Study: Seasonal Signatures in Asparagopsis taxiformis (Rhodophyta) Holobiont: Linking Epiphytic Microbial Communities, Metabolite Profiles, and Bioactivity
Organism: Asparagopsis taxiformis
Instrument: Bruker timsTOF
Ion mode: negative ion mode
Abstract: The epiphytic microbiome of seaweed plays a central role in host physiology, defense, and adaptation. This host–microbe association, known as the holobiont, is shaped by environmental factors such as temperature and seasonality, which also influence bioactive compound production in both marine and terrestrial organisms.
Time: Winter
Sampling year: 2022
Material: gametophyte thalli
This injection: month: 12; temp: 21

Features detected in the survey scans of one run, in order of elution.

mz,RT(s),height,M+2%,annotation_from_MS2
294.7625,30,2.8e4,-,
204.9145,30,2.8e4,-,
115.0038,30,2.8e4,-,
206.9124,30,2.8e4,-,
238.8758,30,2.8e4,-,
180.8273,30,2.7e4,-,
342.8286,30,2.6e4,-,
282.8252,30,2.6e4,-,
286.8213,30,2.4e4,-,
292.7649,30,2.3e4,-,
298.7574,30,2.2e4,-,
240.8333,30,2.1e4,-,
228.8135,30,2.0e4,-,
268.8957,30,2.0e4,-,
366.7475,30,1.9e4,-,
346.7584,30,1.8e4,-,
142.9173,30,1.7e4,-,
270.8438,30,1.6e4,-,
176.9599,30,1.6e4,-,
340.8310,30,1.5e4,-,
248.8149,30,1.5e4,-,
204.8969,30,1.5e4,-,
104.9749,30,1.4e4,-,
140.9194,30,1.4e4,-,
344.8270,30,1.4e4,-,
202.8988,30,1.3e4,-,
238.8353,30,1.2e4,-,
160.9649,30,1.2e4,-,
340.7665,30,1.2e4,-,
250.8128,30,1.1e4,-,
110.9758,30,1.1e4,-,
190.9174,30,1.0e4,-,
140.9832,30,1.0e4,-,
238.9203,30,1.0e4,-,
284.7362,30,1.0e4,-,
240.9178,30,9.7e3,-,
464.7309,30,9.6e3,-,
130.9987,30,9.2e3,-,
242.8708,30,9.2e3,-,
412.8347,30,9.2e3,-,
284.9006,30,9.1e3,-,
137.0094,30,8.9e3,-,
256.9306,30,8.7e3,-,
100.9881,30,8.5e3,-,
385.8235,30,7.9e3,-,
268.8458,30,7.8e3,-,
178.9174,30,7.5e3,-,
176.9195,30,7.5e3,-,
192.9144,30,7.4e3,-,
218.8894,30,7.3e3,-,
194.9125,30,7.3e3,-,
138.9226,30,7.2e3,-,
272.8417,30,7.1e3,-,
206.9302,30,7.0e3,-,
208.9282,30,6.9e3,-,
290.7668,30,6.8e3,-,
462.7335,30,6.5e3,-,
173.0101,30,6.4e3,-,
136.9243,30,6.3e3,-,
198.8869,30,5.7e3,-,
196.8891,30,5.3e3,-,
124.9886,30,5.2e3,-,
414.8328,30,5.1e3,-,
236.9053,30,5.0e3,-,
344.8441,30,4.9e3,-,
142.9987,30,4.5e3,-,
154.9989,30,4.5e3,-,
426.8544,30,4.5e3,-,
172.8432,31,9.4e6,49,
170.8451,31,4.7e6,-,
126.9051,31,2.8e6,-,
216.8332,31,2.5e6,64,
214.8352,31,1.2e6,-,
380.7145,31,8.6e5,-,
220.8295,31,3.2e5,-,
328.8495,31,1.9e5,48,
128.8934,31,1.1e5,-,
246.9252,31,1.0e5,98,
262.8219,31,1.0e5,-,
244.8282,31,9.9e4,-,
326.8516,31,9.6e4,-,
264.8197,31,9.1e4,-,
418.7811,31,8.0e4,100,
242.8306,31,5.7e4,-,
326.8342,31,5.3e4,-,
181.0542,31,4.7e4,-,
406.7598,31,4.3e4,-,
101.0973,31,4.0e4,-,
179.0386,31,3.9e4,-,
408.7577,31,3.9e4,-,
326.7525,31,3.6e4,-,
442.6780,31,3.6e4,-,
324.7546,31,3.6e4,-,
466.7672,31,3.5e4,-,
348.7548,31,3.0e4,-,
350.7526,31,2.9e4,-,
416.7832,31,2.9e4,-,
324.8362,31,2.8e4,-,
103.0038,31,2.8e4,-,
422.7773,31,2.7e4,-,
130.8907,31,2.6e4,-,
444.6763,31,2.6e4,-,
440.6796,31,2.6e4,-,
342.7482,31,2.4e4,-,
488.6664,31,2.3e4,-,
218.8488,31,2.3e4,-,
486.6686,31,2.2e4,-,
434.6737,31,2.2e4,-,
362.7519,31,2.2e4,-,
340.7497,31,2.2e4,-,
364.7495,31,2.0e4,-,
538.6637,31,2.0e4,-,
230.8114,31,1.9e4,-,
268.8282,31,1.9e4,-,
464.7692,31,1.8e4,-,
320.8444,31,1.8e4,-,
390.7509,31,1.8e4,-,
332.7276,31,1.8e4,-,
410.7556,31,1.7e4,-,
129.0558,31,1.7e4,-,
468.7655,31,1.7e4,-,
171.0664,31,1.7e4,-,
404.7624,31,1.7e4,-,
360.7546,31,1.7e4,-,
490.6644,31,1.6e4,-,
264.9182,31,1.6e4,-,
378.7472,31,1.6e4,-,
334.7260,31,1.5e4,-,
262.9204,31,1.5e4,-,
286.7394,31,1.5e4,-,
304.8049,31,1.5e4,-,
264.9359,31,1.5e4,-,
252.8332,31,1.5e4,-,
376.7497,31,1.5e4,-,
266.8183,31,1.5e4,-,
484.6705,31,1.5e4,-,
292.8145,31,1.4e4,-,
290.8167,31,1.4e4,-,
266.9338,31,1.4e4,-,
322.8421,31,1.3e4,-,
536.6649,31,1.3e4,-,
322.7568,31,1.3e4,-,
308.8268,31,1.3e4,-,
540.6623,31,1.3e4,-,
368.7628,31,1.3e4,-,
366.7645,31,1.2e4,-,
302.8339,31,1.2e4,-,
310.8252,31,1.2e4,-,
296.8235,31,1.2e4,-,
250.7541,31,1.2e4,-,
399.7867,31,1.2e4,-,
221.9232,31,1.1e4,-,
164.9196,31,1.1e4,-,
192.8963,31,1.1e4,-,
219.9254,31,1.1e4,-,
270.8260,31,1.1e4,-,
306.9467,31,1.1e4,-,
414.6835,31,1.1e4,-,
166.9175,31,1.1e4,-,
190.8983,31,1.1e4,-,
252.7520,31,1.1e4,-,
401.7845,31,1.1e4,-,
202.9353,31,1.0e4,-,
204.9331,31,1.0e4,-,
266.8298,31,1.0e4,-,
306.8026,31,9.9e3,-,
388.7526,31,9.7e3,-,
173.0820,31,9.5e3,-,
392.7487,31,9.4e3,-,
352.7503,31,8.8e3,-,
296.7998,31,8.6e3,-,
250.8354,31,8.5e3,-,
318.8466,31,8.5e3,-,
254.8305,31,8.4e3,-,
402.7687,31,8.4e3,-,
288.7375,31,8.3e3,-,
224.8780,31,8.1e3,-,
358.8424,31,7.6e3,-,
412.6857,31,7.4e3,-,
400.7706,31,7.4e3,-,
298.7976,31,7.3e3,-,
300.8359,31,7.3e3,-,
334.7576,31,7.1e3,-,
304.8317,31,7.1e3,-,
302.8076,31,6.7e3,-,
416.6817,31,6.5e3,-,
298.8212,31,6.5e3,-,
446.6746,31,6.4e3,-,
494.6415,31,6.4e3,-,
330.7215,31,6.0e3,-,
358.7559,31,5.9e3,-,
332.7598,31,5.8e3,-,
374.8361,31,5.6e3,-,
238.9389,31,5.5e3,-,
394.7239,31,5.3e3,-,
239.9173,31,5.3e3,-,
234.9069,31,5.2e3,-,
366.8304,31,5.0e3,-,
240.9006,31,4.9e3,-,
218.9126,31,4.9e3,-,
396.7183,31,4.7e3,-,
348.7368,33,4.5e4,-,
346.7386,33,4.3e4,-,
134.9857,33,3.8e4,-,
520.5895,33,3.4e4,-,
522.5872,33,3.4e4,-,
344.7420,33,1.8e4,-,
524.5854,33,1.7e4,-,
518.5916,33,1.7e4,-,
136.9827,33,1.4e4,-,
438.6664,33,1.3e4,-,
356.8443,33,1.0e4,-,
271.8444,33,6.5e3,-,
354.8463,33,6.2e3,-,
302.7895,33,5.1e3,-,
172.8835,33,5.1e3,-,
312.8231,33,4.6e3,-,
304.7872,33,4.5e3,-,
180.9332,35,2.5e4,-,
178.9352,35,2.4e4,-,
350.7352,35,1.4e4,-,
188.9055,35,1.4e4,-,
226.8307,37,2.7e4,-,
200.8381,39,3.4e4,-,
276.7999,39,1.7e4,-,
202.8361,42,1.6e4,-,
198.8403,43,2.0e4,-,
201.0258,43,5.8e3,-,
215.8491,44,6.9e4,-,
213.8512,44,3.5e4,-,
263.8354,46,3.6e4,-,
217.8470,46,3.4e4,-,
168.9466,46,2.6e4,-,
174.9927,46,7.7e3,-,
217.8896,46,4.5e3,-,
170.9436,47,1.9e4,-,
214.8939,49,3.2e5,23,
212.8963,49,2.3e5,-,
261.8392,49,4.2e4,-,
309.8237,49,1.6e4,-,
146.9492,53,8.1e3,-,
258.8438,56,1.5e6,49,
120.9118,56,2.2e4,-,
118.9139,56,2.1e4,-,
256.8459,57,7.5e5,-,
217.0035,58,5.0e4,-,
121.0296,80,1.6e4,-,
222.9152,131,5.6e3,-,
141.0170,200,4.7e3,-,
246.9267,208,7.5e3,-,
274.8209,236,6.5e3,-,
304.9323,279,6.4e3,-,
179.0351,282,6.6e4,-,C9H7O4-
364.7315,282,5.0e3,-,
120.0218,283,5.7e3,-,
151.0402,290,1.2e4,-,
326.7256,296,1.2e4,-,
330.7213,296,7.7e3,-,
224.0931,298,5.5e3,-,
328.7236,299,1.5e4,-,
178.0512,299,5.5e3,-,
181.1347,304,1.5e5,-,
402.8339,304,1.4e4,-,
335.0517,312,2.3e4,-,
379.0417,312,1.5e4,-,
184.8230,316,5.9e3,-,
239.0780,317,2.1e4,-,
160.8432,318,3.8e4,-,
158.8452,318,2.0e4,-,
376.6690,320,7.2e3,-,
372.6730,321,4.1e4,70,
448.6446,322,2.2e4,-,
162.8411,322,1.9e4,-,
450.6424,322,1.9e4,-,
446.6469,322,1.4e4,-,
452.6400,322,7.4e3,-,
370.6751,323,3.0e4,-,
368.6770,323,7.4e3,-,
478.7465,325,5.0e3,-,
494.6586,325,4.9e3,-,
418.2000,326,6.2e4,4,
332.8269,326,7.8e3,-,
492.6612,326,6.6e3,-,
440.1825,326,5.0e3,-,
490.6632,326,4.6e3,-,
157.1235,327,7.2e3,-,
293.1764,329,9.0e4,-,C17H25O4-
236.1056,329,3.3e4,-,
221.1547,329,1.9e4,-,
315.1580,329,6.4e3,-,
482.6736,329,5.9e3,-,
220.1471,329,4.6e3,-,
460.6713,330,1.5e4,-,
462.6692,330,1.2e4,-,
458.6732,330,1.0e4,-,
164.0718,330,7.8e3,-,
492.5941,332,2.2e5,99,
490.5962,332,1.1e5,-,
496.5902,332,1.0e5,20,
488.5985,332,2.1e4,-,
412.6678,332,1.3e4,-,
182.8251,332,1.2e4,-,
410.6697,332,9.3e3,-,
414.6658,332,8.2e3,-,
257.9425,334,2.6e4,-,
277.1812,334,1.4e4,-,
309.1714,334,4.6e3,-,
560.6876,335,1.5e4,66,
180.8272,335,6.5e3,-,
450.6650,335,5.6e3,-,
558.6897,336,9.3e3,-,
452.6629,336,8.6e3,-,
454.6610,336,5.1e3,-,
498.6501,337,7.6e3,-,
496.6523,337,4.7e3,-,
500.6475,337,4.5e3,-,
357.9938,338,8.3e3,-,
359.9919,339,8.2e3,-,
400.6680,342,1.7e4,-,
398.6701,342,1.2e4,-,
402.6660,342,1.1e4,-,
336.8549,342,6.0e3,-,
496.6315,342,4.7e3,-,
540.6796,343,2.2e4,70,
538.6813,343,1.7e4,-,
544.6750,343,4.4e3,-,
530.5738,345,5.2e4,102,
528.5757,345,2.8e4,-,
534.5698,345,2.6e4,-,
320.9631,345,6.9e3,-,
526.5780,345,6.1e3,-,
540.5805,346,1.5e5,61,
538.5827,346,1.0e5,-,
536.5841,346,2.3e4,-,
544.5772,346,2.2e4,-,
294.7625,346,6.3e3,-,
460.6556,348,5.9e3,-,
528.6793,348,5.6e3,-,
458.6566,348,4.8e3,-,
526.6814,349,4.7e3,-,
448.8258,350,9.0e3,-,
446.8279,350,8.9e3,-,
446.8602,350,4.8e3,-,
400.8685,350,4.8e3,-,
188.9395,352,1.7e4,-,
468.6585,352,4.8e3,-,
446.6560,353,1.5e4,-,
448.6542,353,1.4e4,-,
444.6586,353,5.0e3,-,
450.6519,353,4.9e3,-,
500.6845,355,1.2e4,-,
502.6824,355,8.4e3,-,
498.6860,355,7.9e3,-,
276.9373,356,3.1e4,-,
340.8496,356,6.7e3,-,
290.9528,358,1.6e4,-,
292.7647,358,5.8e3,-,
494.8140,359,6.3e3,-,
303.8444,359,4.3e3,-,
195.1391,362,3.7e4,-,
239.1293,362,9.5e3,-,
360.7544,363,3.6e4,109,
364.7505,363,1.3e4,-,
358.7567,363,1.3e4,-,
448.8431,363,5.4e3,-,
171.1392,363,4.7e3,-,
202.9176,363,4.7e3,-,
565.6926,364,6.8e3,-,
450.8408,364,6.1e3,-,
563.6955,364,5.8e3,-,
200.9197,364,4.8e3,-,
206.9502,365,7.8e3,-,
350.9743,365,6.6e3,-,
103.0038,365,4.6e3,-,
227.1291,366,1.0e4,-,
277.1811,369,2.5e5,2,
496.8290,370,4.8e3,-,
282.9564,370,4.6e3,-,
460.6710,373,1.5e5,65,
458.6731,373,9.6e4,-,
464.6665,373,2.6e4,-,
456.6751,373,2.4e4,-,
316.8315,373,2.0e4,-,
318.8292,373,1.2e4,-,
534.7075,373,1.2e4,-,
314.8336,373,9.6e3,-,
536.7052,373,7.9e3,-,
298.8212,373,7.5e3,-,
532.7098,373,7.3e3,-,
474.6865,373,6.9e3,-,
294.9042,373,6.7e3,-,
472.6891,373,5.6e3,-,
476.6841,373,5.0e3,-,
520.6916,373,4.5e3,-,
228.9321,375,1.1e4,-,
206.1552,375,5.3e3,-,
326.9064,376,2.1e5,48,
324.9085,376,1.1e5,-,
153.1286,376,2.8e4,-,
197.1184,376,1.8e4,-,
